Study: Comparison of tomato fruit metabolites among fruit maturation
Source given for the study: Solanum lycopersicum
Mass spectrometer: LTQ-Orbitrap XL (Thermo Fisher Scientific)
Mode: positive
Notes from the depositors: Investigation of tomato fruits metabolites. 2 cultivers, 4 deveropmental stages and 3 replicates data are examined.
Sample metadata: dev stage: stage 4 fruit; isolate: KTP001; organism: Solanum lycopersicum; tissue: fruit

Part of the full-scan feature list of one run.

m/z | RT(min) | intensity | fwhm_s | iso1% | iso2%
577.918 | 6.65 | 3.6e4 | 31 | - | -
577.957 | 6.68 | 3.8e4 | 28 | - | -
327.104 | 6.70 | 5.3e4 | 10 | - | -
578.064 | 6.70 | 3.9e4 | 9 | - | -
578.096 | 6.70 | 3.6e4 | 11 | - | -
141.959 | 6.72 | 1.6e5 | 162 | - | -
482.169 | 6.72 | 3.7e4 | 13 | - | -
416.137 | 6.75 | 4.0e4 | 29 | - | -
190.059 | 6.75 | 4.0e4 | 176 | - | -
577.975 | 6.75 | 3.7e4 | 17 | - | -
577.901 | 6.75 | 3.4e4 | 9 | - | -
137.060 | 6.77 | 5.2e4 | 19 | - | -
144.083 | 6.77 | 4.6e4 | 17 | - | -
578.021 | 6.77 | 4.1e4 | 19 | - | -
578.051 | 6.77 | 3.6e4 | 26 | - | -
577.966 | 6.79 | 4.8e4 | 25 | - | -
195.088 | 6.82 | 3.0e5 | 6 | - | -
182.985 | 6.82 | 8.8e4 | 92 | - | -
422.202 | 6.84 | 8.6e4 | 18 | 26 | -
199.306 | 6.87 | 6.3e4 | 28 | - | -
327.118 | 6.87 | 6.0e4 | 16 | - | -
225.112 | 6.87 | 5.1e4 | 27 | - | -
577.986 | 6.87 | 3.9e4 | 22 | - | -
578.027 | 6.87 | 3.5e4 | 35 | - | -
207.102 | 6.89 | 5.1e4 | 18 | - | -
136.062 | 6.92 | 5.7e4 | 14 | - | -
578.135 | 6.92 | 4.1e4 | 49 | - | -
318.155 | 6.94 | 9.0e4 | 20 | 15 | -
436.342 | 6.97 | 4.6e4 | 58 | - | -
217.155 | 7.03 | 9.2e4 | 14 | - | -
578.119 | 7.03 | 4.9e4 | 19 | - | -
340.160 | 7.03 | 3.7e4 | 21 | - | -
199.308 | 7.09 | 6.5e4 | 33 | - | -
327.110 | 7.09 | 4.7e4 | 6 | - | -
432.132 | 7.12 | 3.8e4 | 35 | - | -
254.186 | 7.18 | 2.9e5 | 15 | 17 | -
201.008 | 7.21 | 4.0e4 | 31 | - | -
577.792 | 7.24 | 4.6e4 | 9 | - | -
139.039 | 7.30 | 8.3e4 | 16 | - | -
309.144 | 7.36 | 2.6e5 | 15 | 16 | -
488.170 | 7.36 | 8.9e4 | 11 | 20 | -
578.096 | 7.36 | 3.4e4 | 9 | - | -
577.988 | 7.40 | 3.5e4 | 18 | - | -
343.102 | 7.43 | 8.5e4 | 22 | - | -
261.112 | 7.43 | 4.4e4 | 16 | - | -
577.942 | 7.43 | 4.1e4 | 23 | - | -
170.081 | 7.43 | 4.0e4 | 22 | - | -
346.132 | 7.43 | 3.6e4 | 18 | - | -
577.886 | 7.46 | 3.9e4 | 24 | - | -
163.039 | 7.49 | 6.0e4 | 38 | - | -
219.102 | 7.49 | 5.3e4 | 16 | - | -
332.170 | 7.52 | 2.0e5 | 18 | - | -
315.144 | 7.52 | 6.3e4 | 16 | - | -
327.093 | 7.52 | 5.9e4 | 27 | - | -
577.865 | 7.52 | 3.8e4 | 22 | - | -
181.050 | 7.55 | 1.5e5 | 20 | - | -
331.139 | 7.55 | 6.6e4 | 20 | - | -
217.155 | 7.55 | 5.2e4 | 14 | - | -
577.833 | 7.55 | 3.8e4 | 18 | - | -
296.132 | 7.55 | 3.8e4 | 14 | - | -
279.123 | 7.55 | 3.4e4 | 20 | - | -
348.165 | 7.58 | 2.4e5 | 20 | 20 | -
169.086 | 7.58 | 2.2e5 | 86 | - | -
327.082 | 7.58 | 5.7e4 | 24 | - | -
577.721 | 7.58 | 3.4e4 | 16 | 124 | -
199.310 | 7.61 | 7.6e4 | 23 | - | -
578.009 | 7.61 | 5.1e4 | 12 | - | -
295.129 | 7.64 | 2.0e5 | 16 | - | -
469.145 | 7.64 | 7.2e4 | 12 | - | -
631.198 | 7.67 | 1.3e5 | 12 | - | -
234.134 | 7.67 | 3.5e4 | 17 | - | -
327.089 | 7.69 | 5.3e4 | 20 | - | -
396.186 | 7.69 | 4.3e4 | 14 | - | -
577.903 | 7.72 | 3.8e4 | 32 | - | -
351.105 | 7.75 | 5.2e4 | 18 | - | -
316.212 | 7.75 | 4.6e4 | 15 | - | -
167.070 | 7.78 | 1.3e5 | 19 | - | -
327.075 | 7.78 | 5.2e4 | 6 | - | -
184.039 | 7.80 | 6.7e4 | 11 | - | -
192.077 | 7.80 | 6.4e4 | 8 | - | -
149.074 | 7.80 | 5.8e4 | 14 | - | -
383.042 | 7.80 | 5.7e4 | 16 | - | -
293.102 | 7.83 | 8.7e4 | 17 | - | -
374.181 | 7.83 | 6.1e4 | 18 | - | -
257.081 | 7.83 | 6.1e4 | 16 | - | -
279.137 | 7.83 | 4.9e4 | 14 | - | -
578.097 | 7.83 | 4.6e4 | 26 | - | -
184.097 | 7.83 | 4.5e4 | 17 | - | -
190.065 | 7.83 | 3.8e4 | 134 | - | -
275.091 | 7.86 | 1.5e5 | 16 | 17 | -
346.156 | 7.86 | 5.4e4 | 12 | - | -
107.049 | 7.86 | 4.5e4 | 17 | - | -
346.160 | 7.86 | 4.0e4 | 11 | - | -
261.127 | 7.86 | 3.8e4 | 18 | - | -
233.081 | 7.88 | 2.3e5 | 16 | - | -
282.155 | 7.88 | 2.1e5 | 12 | 10 | -
329.123 | 7.88 | 1.6e5 | 17 | 12 | -
215.070 | 7.88 | 7.4e4 | 16 | - | -
149.060 | 7.88 | 7.3e4 | 17 | - | -
327.099 | 7.88 | 7.0e4 | 31 | - | -
190.055 | 7.88 | 4.1e4 | 133 | - | -
346.139 | 7.88 | 3.8e4 | 14 | - | -
190.044 | 7.88 | 3.6e4 | 145 | - | -
190.071 | 7.88 | 3.5e4 | 151 | - | -
190.076 | 7.88 | 3.5e4 | 203 | - | -
392.155 | 7.91 | 5.9e4 | 16 | - | -
235.185 | 7.91 | 3.6e4 | 14 | - | -
578.143 | 7.91 | 3.5e4 | 17 | - | -
190.062 | 7.91 | 3.5e4 | 24 | - | -
265.128 | 7.93 | 7.3e4 | 12 | - | -
153.055 | 7.93 | 5.2e4 | 17 | - | -
578.043 | 7.93 | 4.5e4 | 11 | - | -
578.004 | 7.93 | 4.3e4 | 8 | - | -
332.134 | 7.93 | 4.1e4 | 17 | - | -
190.045 | 7.93 | 3.6e4 | 103 | - | -
147.044 | 7.96 | 3.0e5 | 14 | 8 | -
327.107 | 7.96 | 1.8e5 | 14 | 17 | -
372.213 | 7.96 | 1.5e5 | 13 | 17 | -
344.134 | 7.96 | 6.2e4 | 14 | - | -
331.139 | 7.96 | 5.9e4 | 14 | - | -
181.086 | 7.96 | 3.6e4 | 14 | - | -
438.097 | 7.96 | 3.6e4 | 16 | - | -
235.144 | 7.98 | 1.5e5 | 16 | 20 | -
345.118 | 7.98 | 1.1e5 | 14 | 15 | -
249.076 | 7.98 | 5.3e4 | 13 | - | -
149.023 | 7.98 | 4.6e4 | 237 | - | -
309.097 | 7.98 | 4.5e4 | 14 | - | -
427.032 | 7.98 | 4.4e4 | 14 | - | -
578.245 | 7.98 | 3.8e4 | 23 | - | -
411.060 | 7.98 | 3.5e4 | 20 | - | -
323.160 | 8.01 | 7.1e4 | 16 | - | -
123.044 | 8.01 | 5.0e4 | 16 | - | -
292.212 | 8.01 | 4.7e4 | 29 | - | -
578.125 | 8.01 | 4.0e4 | 28 | - | -
295.139 | 8.06 | 7.3e4 | 13 | - | -
577.847 | 8.06 | 3.5e4 | 10 | - | -
517.155 | 8.09 | 9.7e4 | 10 | 20 | -
312.165 | 8.09 | 6.4e4 | 15 | - | -
370.171 | 8.15 | 8.3e4 | 14 | - | -
577.951 | 8.15 | 3.8e4 | 14 | - | -
397.021 | 8.15 | 3.8e4 | 14 | - | -
191.091 | 8.15 | 3.8e4 | 14 | - | -
524.197 | 8.15 | 3.7e4 | 17 | - | -
360.129 | 8.18 | 6.1e4 | 22 | - | -
427.055 | 8.18 | 5.6e4 | 14 | - | -
578.225 | 8.18 | 3.9e4 | 7 | - | -
443.027 | 8.18 | 3.7e4 | 9 | - | -
181.050 | 8.21 | 2.8e5 | 21 | 10 | -
578.188 | 8.21 | 4.1e4 | 11 | - | -
578.105 | 8.21 | 4.0e4 | 11 | - | -
190.090 | 8.21 | 3.6e4 | 27 | - | -
531.318 | 8.24 | 1.1e5 | 12 | 35 | -
257.649 | 8.24 | 1.0e5 | 12 | 33 | -
407.159 | 8.27 | 6.9e4 | 19 | - | -
163.039 | 8.33 | 3.0e5 | 13 | - | -
464.176 | 8.33 | 1.5e5 | 17 | 23 | -
128.071 | 8.33 | 1.2e5 | 359 | - | -
399.037 | 8.33 | 4.8e4 | 18 | - | -
192.036 | 8.33 | 3.5e4 | 15 | - | -
199.308 | 8.36 | 6.6e4 | 18 | - | -
200.092 | 8.36 | 4.7e4 | 17 | - | -
578.261 | 8.36 | 4.4e4 | 13 | - | -
578.204 | 8.36 | 3.7e4 | 10 | - | -
183.065 | 8.41 | 1.7e5 | 15 | 15 | -
345.118 | 8.41 | 1.5e5 | 18 | 20 | -
249.076 | 8.41 | 7.3e4 | 17 | - | -
245.175 | 8.41 | 3.6e4 | 11 | - | -
706.255 | 8.41 | 3.5e4 | 15 | - | -
367.100 | 8.41 | 3.4e4 | 18 | - | -
503.146 | 8.44 | 4.1e4 | 17 | - | -
578.306 | 8.44 | 3.9e4 | 10 | - | -
163.097 | 8.46 | 2.3e5 | 15 | 7 | -
325.113 | 8.46 | 1.0e5 | 19 | 14 | 59
578.171 | 8.46 | 4.0e4 | 22 | - | -
187.133 | 8.46 | 3.4e4 | 11 | - | -
342.176 | 8.49 | 2.7e5 | 15 | 13 | -
325.149 | 8.49 | 2.1e5 | 13 | 15 | -
271.118 | 8.49 | 1.2e5 | 15 | - | -
117.091 | 8.49 | 9.3e4 | 13 | - | -
253.107 | 8.49 | 4.8e4 | 15 | - | -
199.097 | 8.49 | 4.8e4 | 20 | - | -
127.075 | 8.49 | 4.2e4 | 22 | - | -
578.000 | 8.49 | 4.1e4 | 15 | - | -
271.096 | 8.49 | 3.9e4 | 15 | - | -
141.091 | 8.52 | 1.4e5 | 17 | - | -
338.181 | 8.52 | 1.4e5 | 14 | 13 | -
225.112 | 8.52 | 6.1e4 | 20 | - | -
321.154 | 8.52 | 5.2e4 | 15 | - | -
207.102 | 8.52 | 5.0e4 | 13 | - | -
578.270 | 8.52 | 4.1e4 | 15 | - | -
281.159 | 8.55 | 1.0e5 | 14 | - | -
159.102 | 8.55 | 8.9e4 | 17 | - | -
327.115 | 8.55 | 4.9e4 | 12 | - | -
405.176 | 8.55 | 4.6e4 | 15 | - | -
612.250 | 8.64 | 9.8e4 | 10 | 32 | -
388.164 | 8.64 | 3.7e4 | 17 | - | -
577.987 | 8.64 | 3.5e4 | 12 | - | -
209.084 | 8.67 | 4.3e4 | 14 | - | -
210.160 | 8.69 | 1.8e5 | 14 | 11 | -
327.102 | 8.69 | 6.5e4 | 19 | - | -
331.096 | 8.69 | 4.0e4 | 15 | - | -
177.034 | 8.69 | 4.0e4 | 72 | - | -
335.134 | 8.72 | 2.6e5 | 17 | 18 | -
247.133 | 8.75 | 9.4e4 | 15 | - | -
490.265 | 8.75 | 4.6e4 | 19 | - | -
327.107 | 8.75 | 4.5e4 | 25 | - | -
578.121 | 8.75 | 3.7e4 | 17 | - | -
460.265 | 8.75 | 3.7e4 | 15 | - | -
304.085 | 8.75 | 3.6e4 | 22 | - | -
199.312 | 8.78 | 6.8e4 | 20 | - | -
182.081 | 8.78 | 5.4e4 | 20 | - | -
499.202 | 8.78 | 4.0e4 | 19 | - | -
499.126 | 8.78 | 3.9e4 | 12 | - | -
370.171 | 8.81 | 7.3e4 | 17 | - | -
578.055 | 8.81 | 4.7e4 | 36 | - | -
788.334 | 8.81 | 4.7e4 | 12 | 44 | -
274.201 | 8.81 | 4.5e4 | 20 | - | -
578.142 | 8.81 | 4.0e4 | 56 | - | -
258.610 | 8.81 | 3.8e4 | 20 | - | -
180.102 | 8.81 | 3.7e4 | 15 | - | -
381.026 | 8.81 | 3.6e4 | 18 | - | -
147.044 | 8.83 | 2.9e5 | 17 | 11 | -
327.095 | 8.83 | 6.3e4 | 15 | - | -
578.113 | 8.83 | 4.0e4 | 17 | - | -
578.046 | 8.83 | 3.8e4 | 37 | - | -
190.056 | 8.83 | 3.5e4 | 91 | - | -
190.060 | 8.83 | 3.5e4 | 155 | - | -
190.050 | 8.83 | 3.4e4 | 71 | - | -
309.097 | 8.86 | 1.6e5 | 18 | 15 | -
199.310 | 8.86 | 7.2e4 | 104 | - | -
183.031 | 8.86 | 6.9e4 | 15 | - | -
372.165 | 8.86 | 6.5e4 | 17 | - | -
349.089 | 8.86 | 5.4e4 | 18 | - | -
578.105 | 8.86 | 4.0e4 | 18 | - | -
640.245 | 8.86 | 3.7e4 | 12 | - | -
365.063 | 8.86 | 3.6e4 | 15 | - | -
577.908 | 8.89 | 4.5e4 | 17 | 73 | -
577.972 | 8.92 | 5.1e4 | 22 | - | -
231.113 | 8.92 | 4.3e4 | 15 | - | -
163.075 | 8.94 | 1.5e5 | 15 | - | -
360.165 | 8.94 | 7.0e4 | 17 | - | -
298.212 | 8.94 | 5.5e4 | 11 | - | -
227.164 | 8.94 | 4.3e4 | 13 | - | -
360.129 | 8.94 | 4.2e4 | 17 | - | -
480.171 | 8.97 | 7.1e4 | 20 | - | -
131.049 | 8.97 | 6.7e4 | 13 | - | -
199.312 | 9.00 | 6.2e4 | 7 | - | -
352.160 | 9.02 | 1.1e5 | 18 | 19 | -
223.133 | 9.02 | 7.3e4 | 13 | - | -
199.133 | 9.02 | 3.9e4 | 17 | - | -
578.074 | 9.02 | 3.5e4 | 18 | - | -
195.088 | 9.05 | 3.0e5 | 58 | - | -
392.155 | 9.05 | 1.0e5 | 15 | - | -
173.081 | 9.05 | 7.7e4 | 17 | - | -
403.196 | 9.05 | 7.6e4 | 12 | 23 | -
193.122 | 9.05 | 4.8e4 | 17 | - | -
273.090 | 9.05 | 4.7e4 | 10 | - | -
134.063 | 9.05 | 4.6e4 | 10 | - | -
213.076 | 9.05 | 3.9e4 | 12 | - | -
262.201 | 9.05 | 3.7e4 | 12 | - | -
578.030 | 9.05 | 3.5e4 | 7 | - | -
155.070 | 9.08 | 5.8e4 | 17 | - | -
578.080 | 9.08 | 3.5e4 | 25 | - | -
183.065 | 9.11 | 1.5e5 | 15 | - | -
578.062 | 9.11 | 3.6e4 | 9 | - | -
362.145 | 9.14 | 1.2e5 | 17 | - | -
345.118 | 9.14 | 4.3e4 | 17 | - | -
578.207 | 9.17 | 4.3e4 | 21 | - | -
578.226 | 9.17 | 3.9e4 | 12 | - | -
145.050 | 9.20 | 3.0e5 | 7 | - | -
167.070 | 9.20 | 2.3e5 | 15 | 9 | -
271.118 | 9.20 | 1.1e5 | 14 | - | -
285.097 | 9.20 | 9.2e4 | 14 | - | -
302.123 | 9.20 | 6.5e4 | 14 | - | -
255.159 | 9.20 | 5.5e4 | 41 | - | -
253.107 | 9.20 | 4.4e4 | 15 | - | -
598.234 | 9.22 | 2.6e5 | 10 | 25 | -
345.154 | 9.22 | 1.2e5 | 12 | 13 | -
428.176 | 9.22 | 5.4e4 | 10 | - | -
457.155 | 9.22 | 5.3e4 | 10 | - | -
309.133 | 9.22 | 4.8e4 | 10 | - | -
137.060 | 9.22 | 4.7e4 | 21 | - | -
295.102 | 9.22 | 3.9e4 | 21 | - | -
577.675 | 9.22 | 3.8e4 | 5 | - | -
577.772 | 9.22 | 3.8e4 | 16 | - | -
390.212 | 9.22 | 3.7e4 | 17 | - | -
165.091 | 9.25 | 5.3e4 | 22 | - | -
153.127 | 9.28 | 8.3e4 | 26 | - | -
577.976 | 9.28 | 3.6e4 | 18 | - | -
577.986 | 9.28 | 3.4e4 | 21 | - | -
377.108 | 9.34 | 1.9e5 | 23 | 16 | -
307.176 | 9.34 | 1.7e5 | 14 | 17 | -
475.192 | 9.34 | 3.6e4 | 16 | - | -
360.129 | 9.43 | 1.0e5 | 18 | 15 | -
129.055 | 9.43 | 8.3e4 | 20 | - | -
685.197 | 9.43 | 5.4e4 | 11 | - | -
430.228 | 9.46 | 2.0e5 | 11 | 24 | -
413.141 | 9.46 | 1.5e5 | 12 | 14 | -
531.171 | 9.46 | 4.5e4 | 9 | - | -
577.949 | 9.46 | 4.0e4 | 43 | - | -
577.795 | 9.46 | 3.8e4 | 13 | - | -
251.149 | 9.49 | 9.0e4 | 12 | - | -
281.099 | 9.49 | 6.9e4 | 12 | - | -
316.212 | 9.49 | 4.4e4 | 16 | - | -
327.099 | 9.49 | 4.1e4 | 19 | - | -
517.155 | 9.52 | 1.3e5 | 16 | 23 | -
199.097 | 9.55 | 1.2e5 | 14 | - | -
327.092 | 9.55 | 5.3e4 | 30 | - | -
577.808 | 9.58 | 4.2e4 | 25 | - | -
237.149 | 9.58 | 3.4e4 | 37 | - | -
127.112 | 9.61 | 6.3e4 | 16 | - | -
327.088 | 9.61 | 5.5e4 | 9 | - | -
577.968 | 9.61 | 4.5e4 | 25 | - | -
378.176 | 9.61 | 3.7e4 | 18 | - | -
577.959 | 9.61 | 3.5e4 | 27 | - | -
197.081 | 9.64 | 2.3e5 | 14 | 9 | -
137.060 | 9.64 | 6.2e4 | 14 | - | -
323.112 | 9.64 | 4.9e4 | 14 | - | -
578.006 | 9.64 | 4.5e4 | 10 | - | -
263.091 | 9.64 | 4.4e4 | 11 | - | -
381.116 | 9.64 | 4.2e4 | 14 | - | -
257.102 | 9.64 | 4.2e4 | 16 | - | -
214.107 | 9.64 | 3.8e4 | 16 | - | -
305.102 | 9.64 | 3.8e4 | 9 | - | -
199.044 | 9.64 | 3.7e4 | 7 | - | -
235.175 | 9.64 | 3.4e4 | 34 | - | -
179.070 | 9.67 | 1.4e5 | 16 | 11 | -
359.134 | 9.67 | 1.1e5 | 14 | - | -
289.164 | 9.67 | 5.0e4 | 20 | - | -
436.181 | 9.67 | 4.4e4 | 16 | - | -
578.092 | 9.67 | 3.4e4 | 47 | - | -
391.160 | 9.67 | 3.4e4 | 9 | - | -
327.079 | 9.70 | 5.6e4 | 11 | - | -
244.118 | 9.70 | 4.2e4 | 25 | - | -
404.191 | 9.70 | 4.2e4 | 16 | - | -
379.136 | 9.73 | 6.2e4 | 11 | - | -
578.107 | 9.73 | 4.4e4 | 13 | - | -
327.107 | 9.76 | 2.7e5 | 17 | 16 | -
199.308 | 9.76 | 7.1e4 | 9 | - | -
577.927 | 9.76 | 5.3e4 | 15 | - | -
577.895 | 9.76 | 5.1e4 | 11 | - | -
147.044 | 9.79 | 1.4e5 | 17 | - | -
344.134 | 9.79 | 1.3e5 | 15 | 11 | -
319.151 | 9.79 | 1.3e5 | 15 | 13 | -
577.860 | 9.79 | 4.9e4 | 15 | - | -
258.170 | 9.79 | 4.1e4 | 13 | - | -
332.170 | 9.82 | 3.0e5 | 13 | 15 | -
315.144 | 9.82 | 7.1e4 | 11 | - | -
219.102 | 9.82 | 6.2e4 | 13 | - | -
406.164 | 9.82 | 6.0e4 | 52 | 26 | -
279.123 | 9.82 | 4.7e4 | 11 | - | -
171.138 | 9.82 | 4.5e4 | 18 | - | -
349.089 | 9.82 | 3.9e4 | 15 | - | -
177.055 | 9.85 | 8.7e4 | 15 | - | -
261.112 | 9.85 | 5.2e4 | 9 | - | -
195.065 | 9.88 | 1.8e5 | 17 | - | -
374.145 | 9.88 | 5.0e4 | 13 | - | -
153.127 | 9.91 | 7.2e4 | 17 | - | -
291.174 | 9.91 | 5.0e4 | 11 | - | -
327.100 | 9.94 | 5.0e4 | 9 | - | -
577.998 | 9.94 | 3.9e4 | 16 | - | -
366.177 | 9.94 | 3.9e4 | 9 | - | -
578.060 | 9.94 | 3.6e4 | 25 | - | -
235.184 | 9.97 | 4.1e4 | 27 | - | -
441.144 | 10.00 | 6.0e4 | 16 | - | -
131.086 | 10.03 | 6.6e4 | 14 | - | -
392.155 | 10.03 | 4.6e4 | 12 | - | -
406.207 | 10.06 | 2.9e5 | 16 | 21 | -
213.076 | 10.06 | 4.2e4 | 12 | - | -
327.076 | 10.09 | 6.3e4 | 7 | - | -
984.356 | 10.12 | 9.0e4 | 11 | 56 | -
327.069 | 10.15 | 4.0e4 | 26 | - | -
199.302 | 10.15 | 3.7e4 | 9 | - | -
181.050 | 10.18 | 7.8e4 | 16 | - | -
337.187 | 10.18 | 3.6e4 | 14 | - | -
578.153 | 10.18 | 3.4e4 | 19 | - | -
327.096 | 10.21 | 6.5e4 | 25 | - | -
340.160 | 10.21 | 6.2e4 | 16 | - | -
360.129 | 10.21 | 5.3e4 | 14 | - | -
578.075 | 10.21 | 3.4e4 | 12 | - | -
822.303 | 10.24 | 1.4e5 | 12 | 35 | 13
549.254 | 10.24 | 9.0e4 | 12 | 32 | -
387.201 | 10.24 | 7.2e4 | 10 | - | -
327.078 | 10.24 | 6.8e4 | 9 | - | -
403.160 | 10.24 | 4.5e4 | 14 | - | -
578.020 | 10.27 | 4.3e4 | 14 | - | -
448.218 | 10.27 | 3.8e4 | 12 | - | -
631.185 | 10.27 | 3.8e4 | 12 | - | -
377.084 | 10.27 | 3.8e4 | 24 | - | -
578.034 | 10.27 | 3.5e4 | 16 | - | -
457.155 | 10.29 | 1.9e5 | 14 | 18 | -
178.090 | 10.29 | 1.3e5 | 14 | - | -
259.081 | 10.29 | 5.8e4 | 14 | - | -
251.149 | 10.29 | 4.1e4 | 10 | - | -
325.113 | 10.32 | 2.5e5 | 14 | 10 | -
626.265 | 10.32 | 1.3e5 | 14 | 40 | -
164.042 | 10.32 | 8.6e4 | 32 | - | -
372.129 | 10.32 | 6.6e4 | 17 | - | -
430.228 | 10.32 | 5.8e4 | 10 | - | -
327.201 | 10.32 | 3.7e4 | 17 | - | -
